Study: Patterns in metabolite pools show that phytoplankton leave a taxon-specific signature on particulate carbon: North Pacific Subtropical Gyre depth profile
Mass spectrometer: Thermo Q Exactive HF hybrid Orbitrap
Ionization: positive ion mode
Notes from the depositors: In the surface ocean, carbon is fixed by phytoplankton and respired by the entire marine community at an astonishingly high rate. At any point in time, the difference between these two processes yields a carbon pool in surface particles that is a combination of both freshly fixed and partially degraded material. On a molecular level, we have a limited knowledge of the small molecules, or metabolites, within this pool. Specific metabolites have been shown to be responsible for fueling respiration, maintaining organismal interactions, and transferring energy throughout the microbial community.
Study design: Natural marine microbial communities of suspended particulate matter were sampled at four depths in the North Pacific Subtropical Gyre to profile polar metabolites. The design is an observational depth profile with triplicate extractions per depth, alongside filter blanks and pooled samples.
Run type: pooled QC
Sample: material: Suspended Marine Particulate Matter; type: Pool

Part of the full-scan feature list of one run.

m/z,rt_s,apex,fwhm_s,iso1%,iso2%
262.050,238,7.8e4,23,-,-
354.034,238,2.0e4,62,-,-
176.972,238,7.0e4,245,-,-
130.008,238,2.8e4,111,-,-
214.900,238,2.4e4,10,-,-
213.284,238,2.4e4,11,-,-
350.218,239,1.5e5,3,15,-
287.149,239,1.3e5,3,-,-
216.096,239,8.7e4,13,-,-
327.142,239,4.1e4,3,-,-
274.090,239,2.3e4,8,-,-
195.123,239,9.0e4,13,-,-
99.014,239,2.3e4,6,-,-
229.107,239,2.0e4,3,-,-
503.770,240,2.2e4,2,-,-
320.171,241,2.5e5,3,14,-
342.153,241,1.5e5,3,17,-
192.125,241,2.1e4,42,-,-
123.044,241,2.0e4,49,-,-
212.119,242,2.2e5,4,14,-
329.150,242,4.8e4,3,-,-
110.522,244,9.0e4,18,-,-
183.989,244,2.0e4,14,-,-
287.149,245,7.8e4,5,-,-
327.142,245,2.1e4,4,-,-
110.072,245,1.1e5,165,-,-
304.166,245,2.5e4,5,-,-
99.014,245,2.5e4,3,-,-
350.218,246,8.1e4,5,20,-
141.984,246,2.7e4,14,-,-
328.721,248,3.0e4,3,-,-
195.123,248,7.8e4,3,-,-
476.307,248,3.7e4,3,-,-
343.137,249,8.5e4,3,-,-
366.213,249,3.3e4,3,-,-
279.171,249,1.3e5,3,17,-
520.278,249,2.9e4,3,-,-
111.522,250,2.0e4,40,-,-
99.014,251,2.3e4,4,-,-
320.724,251,7.5e4,3,35,-
